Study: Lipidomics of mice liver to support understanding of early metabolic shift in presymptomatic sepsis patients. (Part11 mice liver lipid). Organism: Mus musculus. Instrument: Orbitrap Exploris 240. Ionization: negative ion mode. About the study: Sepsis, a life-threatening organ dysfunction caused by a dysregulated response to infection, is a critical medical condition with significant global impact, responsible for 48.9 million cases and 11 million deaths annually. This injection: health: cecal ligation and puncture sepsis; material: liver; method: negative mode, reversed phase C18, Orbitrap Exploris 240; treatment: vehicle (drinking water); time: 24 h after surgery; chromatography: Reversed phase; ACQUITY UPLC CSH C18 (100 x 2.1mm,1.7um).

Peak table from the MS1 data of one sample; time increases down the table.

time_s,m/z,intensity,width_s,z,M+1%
863,646.612,4.3e5,5,-,-
863,446.906,3.4e5,78,-,-
863,1307.192,2.4e5,5,1,117
863,1217.135,2.4e5,9,-,-
863,254.917,1.4e5,35,-,-
863,609.557,1.1e5,20,-,-
863,718.855,1.0e5,22,-,-
863,356.923,9.9e4,7,-,-
864,856.688,4.3e5,4,1,50
864,747.461,1.2e5,3,-,-
864,924.676,1.2e5,4,-,-
864,504.864,1.1e5,83,-,-
864,765.520,7.9e4,3,-,-
864,1421.177,7.8e4,3,-,-
864,736.562,2.0e5,5,-,-
864,755.493,1.6e5,3,-,-
864,846.661,1.5e5,3,1,55
865,1098.201,1.0e5,9,1,102
866,235.926,2.1e5,137,-,-
866,1187.251,8.1e4,3,1,118
866,1476.205,4.3e5,5,1,99
866,1408.325,2.4e5,4,-,-
866,297.047,2.3e5,3,1,24
866,1474.205,2.1e5,5,1,136
866,368.889,2.0e5,246,-,-
866,1421.345,1.2e5,4,1,137
866,241.056,1.2e5,3,-,-
866,387.097,1.0e5,5,-,-
866,1494.258,7.8e4,3,1,122
866,965.194,7.7e4,5,1,87
867,1463.333,4.0e5,4,-,-
867,1409.325,3.7e5,4,1,107
867,224.027,2.6e5,4,-,-
867,225.025,2.2e5,3,-,-
867,1484.234,2.1e5,4,1,126
867,240.059,1.3e5,3,-,-
868,436.877,1.2e5,91,-,-
872,1286.193,8.6e4,7,1,72
872,1364.207,8.4e4,11,1,71
872,1361.210,7.7e4,15,1,101
872,707.612,3.0e5,4,1,41
872,1293.225,9.4e4,8,-,-
872,205.840,7.7e4,11,-,-
873,762.622,3.4e5,4,1,56
873,1294.227,1.3e5,7,1,91
873,808.612,1.0e5,4,1,68
873,221.842,8.3e4,11,-,-
873,1158.168,4.3e5,5,1,95
873,1247.219,3.8e5,7,1,122
873,1157.167,3.4e5,5,-,-
873,1218.135,2.7e5,5,1,121
873,1337.269,8.8e4,5,1,110
873,1086.130,8.3e4,5,1,87
873,1355.189,8.1e4,6,-,-
874,668.620,3.3e5,4,1,46
874,1233.256,1.6e5,5,1,121
874,300.902,1.3e5,181,-,-
874,1398.237,1.3e5,20,-,-
874,658.591,1.0e5,5,1,55
875,207.837,7.4e4,11,-,-
875,1331.306,3.5e5,3,1,110
875,748.402,1.5e5,3,1,32
876,1097.201,8.8e4,6,1,90
876,1342.194,7.9e4,4,1,113
877,706.636,3.0e5,4,1,47
877,696.606,1.6e5,4,-,-
877,723.625,9.7e4,4,1,49
877,1187.251,9.3e4,5,1,101
877,712.647,8.1e4,4,1,42
878,693.596,3.1e5,3,1,44
878,748.607,2.6e5,3,1,47
878,794.597,1.1e5,3,1,70
879,697.610,5.0e5,5,1,47
880,1486.351,4.6e5,4,1,92
880,1459.336,4.2e5,4,1,131
880,313.078,3.7e5,5,-,-
880,1482.343,1.7e5,4,1,139
880,297.047,1.5e5,4,-,-
880,225.025,1.3e5,4,-,-
880,314.078,1.1e5,3,-,-
880,240.059,7.4e4,4,-,-
880,315.075,7.4e4,3,-,-
881,224.027,1.6e5,4,-,-
883,743.139,8.1e4,7,-,-
884,1397.237,8.8e4,20,-,-
885,607.328,7.9e4,9,-,-
885,1340.269,7.5e4,5,-,-
885,713.575,2.2e5,4,1,47
885,781.562,1.4e5,4,1,44
885,785.536,1.3e5,5,1,46
885,1400.235,1.1e5,23,-,-
886,784.404,7.6e4,4,1,44
889,1187.251,1.3e5,5,1,103
889,779.598,8.1e4,7,1,58
890,1405.327,2.4e5,3,1,116
891,1157.168,2.0e5,7,1,110
891,720.652,1.2e5,4,1,47
893,239.060,3.1e5,5,-,-
893,313.078,2.7e5,4,1,21
893,297.047,1.1e5,4,-,-
893,224.027,1.1e5,4,-,-
893,783.523,9.7e4,4,1,48
893,1340.267,7.5e4,17,-,-
894,808.612,2.6e5,5,1,68
894,764.594,8.6e4,5,-,-
894,773.494,7.9e4,5,1,52
895,1337.268,8.1e4,16,1,110
899,1445.949,8.5e4,5,1,91
902,708.651,1.3e5,9,-,-
903,696.651,8.7e4,4,1,50
904,794.621,1.3e5,5,1,54
904,224.027,9.3e4,4,-,-
904,297.047,8.5e4,4,-,-
909,1443.931,1.7e5,5,1,91
910,1421.949,4.8e5,5,1,95
911,1398.236,8.2e4,6,-,-
911,261.892,7.5e4,39,-,-
912,219.845,1.3e5,11,-,-
912,494.245,1.1e5,23,1,26
912,212.911,1.0e5,95,-,-
912,221.842,8.4e4,11,-,-
912,502.137,7.7e4,9,1,29
913,723.478,1.0e5,5,2,89
915,223.028,4.8e5,5,-,-
916,1473.980,2.1e5,5,1,95
923,1423.965,1.6e5,5,1,77
926,1471.962,3.1e5,5,1,82
928,1475.995,1.4e5,5,1,86
939,1451.996,1.8e5,5,1,84
955,805.623,8.6e4,62,1,55
985,226.966,2.0e5,268,-,-
985,877.662,8.5e4,30,-,-
1008,572.852,1.2e5,175,-,-
1010,352.912,8.1e4,163,-,-
1011,491.359,2.0e5,9,1,36
1011,708.826,8.3e4,163,-,-
1012,919.708,1.2e5,7,1,68
1013,640.839,1.0e5,166,-,-
1092,230.900,8.2e4,243,-,-
1126,329.085,7.9e4,112,1,28
1143,325.184,3.0e5,441,-,-
1143,297.153,1.4e5,319,-,-
1144,393.172,1.0e5,234,-,-
1145,228.903,1.1e5,255,-,-
1146,277.184,8.1e4,100,-,-
1149,313.880,7.6e4,108,-,-
1155,201.071,7.5e4,5,-,-
1159,323.909,1.8e5,204,-,-
1162,311.169,2.7e5,441,-,-
1163,231.932,2.8e5,236,-,-
1167,366.874,9.2e4,80,-,-
1170,458.867,7.8e4,8,-,-
1170,243.953,7.6e4,132,-,-
1171,394.891,1.5e5,3,-,-
1171,326.903,8.4e4,3,-,-
1186,527.872,1.5e5,164,-,-
1188,255.922,1.2e5,216,-,-
1192,379.156,8.9e4,227,-,-
1201,265.951,2.8e5,191,-,-
1211,394.890,2.2e5,3,-,-
1211,326.903,1.2e5,3,-,-
1211,325.906,8.5e4,43,-,-
1211,425.865,7.7e4,63,-,-
1213,720.789,8.4e4,43,-,-
1213,391.897,1.4e5,154,-,-
1215,364.877,1.3e5,212,-,-
1217,526.854,1.3e5,70,-,-
1224,469.913,2.4e5,112,-,-
1226,653.817,7.6e4,106,-,-
1228,529.869,7.7e4,33,-,-
1238,621.861,8.3e4,45,-,-
1239,308.916,2.2e5,129,-,-
1240,597.856,8.1e4,5,-,-
1241,357.877,9.6e4,164,-,-
1243,706.812,1.2e5,41,-,-
1243,202.940,9.4e4,54,-,-
1245,799.820,1.0e5,57,-,-
1247,595.859,1.6e5,106,-,-
1247,401.925,2.4e5,120,-,-
1248,570.837,1.3e5,16,-,-
1249,298.887,1.4e5,203,-,-
1249,459.884,1.4e5,168,-,-
1249,652.802,7.4e4,83,-,-
1251,394.891,2.8e5,3,-,-
1251,326.903,1.1e5,3,-,-
1251,384.862,9.4e4,2,-,-
1251,462.879,9.1e4,3,-,-
1253,296.890,1.8e5,240,-,-
1254,299.919,1.6e5,160,-,-
1256,502.849,1.1e5,47,-,-
1257,731.833,1.3e5,54,-,-
1257,203.941,7.6e4,8,-,-
1257,367.906,3.1e5,173,-,-
1257,636.827,1.7e5,91,-,-
1257,571.868,1.2e5,26,-,-
1257,493.852,8.6e4,41,-,-
1258,374.906,4.6e5,125,-,-
1258,343.995,2.5e5,54,-,-
1258,435.894,2.2e5,137,-,-
1258,568.840,1.8e5,117,-,-
1258,376.903,1.8e5,74,-,-
1258,444.891,1.5e5,85,-,-
1258,840.788,1.2e5,10,-,-
1258,432.865,1.2e5,90,-,-
1258,774.800,9.8e4,9,-,-
1258,434.862,9.1e4,68,-,-
1258,543.874,7.6e4,30,-,-
1259,442.894,4.7e5,114,-,-
1259,333.938,3.4e5,162,-,-
1259,605.888,2.6e5,94,-,-
1259,537.901,2.5e5,115,-,-
1259,503.881,2.3e5,68,-,-
1259,240.929,2.0e5,211,-,-
1259,500.853,1.9e5,109,-,-
1259,704.814,1.8e5,47,-,-
1259,663.846,1.3e5,111,-,-
1259,772.801,1.3e5,73,-,-
1259,638.824,1.1e5,21,-,-
1259,629.827,7.9e4,3,-,-
1259,553.874,7.5e4,16,-,-
1259,665.844,7.4e4,19,-,-
1259,782.831,4.2e5,7,1,19
1259,580.866,2.4e5,22,-,-
1259,673.875,2.1e5,64,-,-
1259,741.861,1.8e5,29,-,-
1259,986.792,1.8e5,5,-,-
1259,800.804,1.1e5,6,-,-
1259,843.819,9.4e4,5,-,-
1259,420.899,8.1e4,7,-,-
1259,250.965,7.4e4,7,-,-
1259,978.760,7.3e4,3,-,-
1260,714.843,5.0e5,7,1,13
1260,850.818,3.7e5,5,1,32
1260,201.071,2.1e5,6,-,-
1260,512.878,2.1e5,47,-,-
1260,1054.780,2.1e5,4,-,-
1260,760.837,1.5e5,4,-,-
1260,732.817,1.5e5,6,-,-
1260,867.805,1.4e5,7,-,-
1260,692.849,1.4e5,4,-,-
1260,379.931,1.2e5,5,-,-
1260,624.861,1.2e5,7,-,-
1260,976.762,1.1e5,5,-,-
1260,711.837,1.1e5,7,-,-
1260,908.775,1.0e5,6,-,-
1260,556.874,9.8e4,8,-,-
1260,215.868,9.7e4,4,-,-
1260,216.937,9.3e4,6,-,-
1260,935.793,8.9e4,6,-,-
1260,664.827,8.7e4,3,-,-
1260,945.820,8.6e4,5,-,-
1260,488.886,8.1e4,5,-,-
1260,430.928,4.7e5,7,1,28
1260,249.978,3.7e5,11,-,-
1260,918.804,3.0e5,6,-,-
1260,996.822,2.9e5,5,-,-
1260,371.901,2.6e5,8,-,-
1260,439.888,2.5e5,6,-,-
1260,507.876,2.3e5,4,-,-
1260,1064.810,2.1e5,5,-,-
1260,906.840,2.0e5,5,-,-
1260,225.897,1.9e5,12,-,-
1260,643.850,1.8e5,7,-,-
1260,639.856,1.6e5,12,-,-
1260,1048.763,1.6e5,7,-,-
1260,402.885,1.5e5,5,-,-
1260,575.863,1.5e5,5,-,-
1260,847.810,1.4e5,4,-,-
1260,757.835,1.4e5,5,-,-
1260,920.807,1.4e5,5,-,-
1260,352.911,1.4e5,10,-,-
1260,1148.770,1.3e5,5,-,-
1260,842.788,1.1e5,6,-,-
1260,856.828,1.1e5,3,-,-
1260,689.847,9.6e4,8,-,-
1260,893.806,8.5e4,7,-,-
1260,476.921,7.6e4,7,-,-
1261,235.926,5.0e5,10,-,-
1261,634.890,4.9e5,6,1,27
1261,498.915,4.9e5,7,1,17
1261,468.896,4.7e5,5,-,-
1261,876.821,4.4e5,5,1,32
1261,203.087,3.7e5,7,-,-
1261,770.865,3.6e5,5,1,31
1261,838.852,2.9e5,5,1,32
1261,1012.798,2.2e5,4,1,46
1261,1132.797,1.5e5,5,-,-
1261,1058.790,1.4e5,5,-,-
1261,1086.740,1.4e5,5,-,-
1261,832.834,1.3e5,5,-,-
1261,1126.778,1.3e5,5,-,-
1261,974.828,1.3e5,6,-,-
1261,868.791,1.3e5,6,-,-
1261,568.902,1.1e5,6,-,-
1261,775.832,1.1e5,8,-,-
1261,1028.772,1.1e5,4,-,-
1261,779.824,1.0e5,6,-,-
1261,828.823,1.0e5,7,-,-
1261,707.844,9.7e4,9,-,-
1261,1142.753,9.6e4,4,-,-
1261,1056.776,9.1e4,5,-,-
1261,896.811,7.7e4,9,-,-
1261,748.870,7.6e4,5,-,-
1261,999.765,7.5e4,7,-,-
1262,928.836,4.5e5,6,-,-
1262,854.828,4.4e5,5,-,-
1262,702.877,4.2e5,6,1,33
1262,944.809,3.4e5,5,-,-
1262,922.817,3.3e5,6,1,34
1262,934.787,2.7e5,6,-,-
1262,730.822,2.7e5,9,-,-
1262,866.798,2.6e5,7,-,-
1262,990.805,2.3e5,5,-,-
1262,870.803,2.2e5,6,1,55
1262,400.909,2.2e5,8,-,-
1262,938.790,2.0e5,5,1,63
1262,688.833,1.9e5,5,-,-
1262,1080.783,1.8e5,5,-,-
1262,824.808,1.7e5,5,1,76
1262,332.922,1.6e5,7,-,-
1262,912.790,1.6e5,6,1,49
1262,203.074,1.5e5,8,-,-
1262,814.789,1.4e5,5,-,-
1262,960.783,1.3e5,3,1,83
1262,1138.747,1.3e5,7,-,-
1262,1006.776,1.3e5,5,1,57
1262,936.782,1.2e5,5,-,-
1262,620.845,1.2e5,6,-,-
1262,538.883,9.8e4,6,-,-
1262,552.859,8.1e4,8,-,-
1262,475.886,7.8e4,27,-,-
1262,446.905,4.6e5,9,-,-
1262,310.931,4.3e5,14,-,-
1262,798.810,2.7e5,6,-,-
1262,662.836,2.4e5,10,-,-
1262,598.854,2.1e5,7,-,-
1262,802.816,2.1e5,6,1,45
1262,666.842,2.0e5,7,-,-
1262,734.829,1.9e5,7,-,-
1262,756.821,1.8e5,6,-,-
1262,882.776,1.8e5,5,-,-
1262,1070.760,1.7e5,6,-,-
1262,1018.751,1.6e5,5,-,-
1262,1002.772,1.5e5,7,-,-
1262,567.904,1.5e5,6,-,-
1262,892.797,1.5e5,5,-,-
1262,968.808,1.4e5,3,-,-
1262,1206.739,1.4e5,2,-,-
1262,572.854,1.4e5,10,-,-
1262,980.779,1.3e5,6,-,-
1262,712.837,1.3e5,12,-,-
1262,950.763,1.3e5,5,-,-
1262,696.860,1.3e5,9,-,-
1262,780.825,1.1e5,7,-,-
1262,1064.745,1.1e5,7,-,-
1262,764.848,1.1e5,6,-,-
1262,974.766,1.1e5,7,1,59
1262,915.797,1.0e5,7,-,-
1262,1074.764,9.7e4,6,-,-
1262,761.840,8.8e4,5,-,-
1262,1112.740,8.5e4,5,-,-
1263,322.904,2.7e5,8,-,-
1263,844.802,1.7e5,9,-,-
1263,996.760,1.6e5,5,-,-
1263,203.082,1.5e5,11,-,-
1263,900.820,1.4e5,5,-,-
1263,1200.716,1.3e5,7,-,-
1263,640.842,1.3e5,9,-,-
1263,504.869,1.3e5,13,-,-
1263,678.813,1.1e5,5,-,-
1263,746.800,1.1e5,7,-,-
1263,542.840,9.5e4,7,-,-
1263,1008.731,9.1e4,5,-,-
1263,396.891,8.8e4,11,-,-
1264,526.867,2.6e5,6,-,-
1264,458.880,2.1e5,7,-,-
1264,776.817,1.9e5,7,-,-
1264,928.773,1.6e5,5,-,-
1264,708.830,1.6e5,7,-,-
1264,860.785,1.5e5,6,-,-
1264,610.827,1.2e5,7,-,-
1264,872.753,8.6e4,3,-,-
1264,474.853,8.3e4,7,-,-
1264,932.774,8.2e4,5,-,-
1264,390.892,2.4e5,7,-,-
1264,792.796,1.7e5,7,-,-
1264,628.873,1.6e5,11,-,-
1264,656.825,1.6e5,8,-,-
1264,588.837,1.5e5,9,-,-
1264,560.886,1.5e5,12,-,-
1264,492.898,1.1e5,20,-,-
1264,848.812,1.1e5,9,-,-
1264,1012.734,1.0e5,4,-,-
1265,254.917,3.6e5,10,-,-
1265,724.811,1.6e5,5,-,-
1265,530.867,1.1e5,10,-,-
1265,944.748,7.8e4,7,-,-
1265,532.823,7.5e4,5,-,-
1266,644.850,1.2e5,16,-,-
1266,740.785,8.9e4,6,-,-
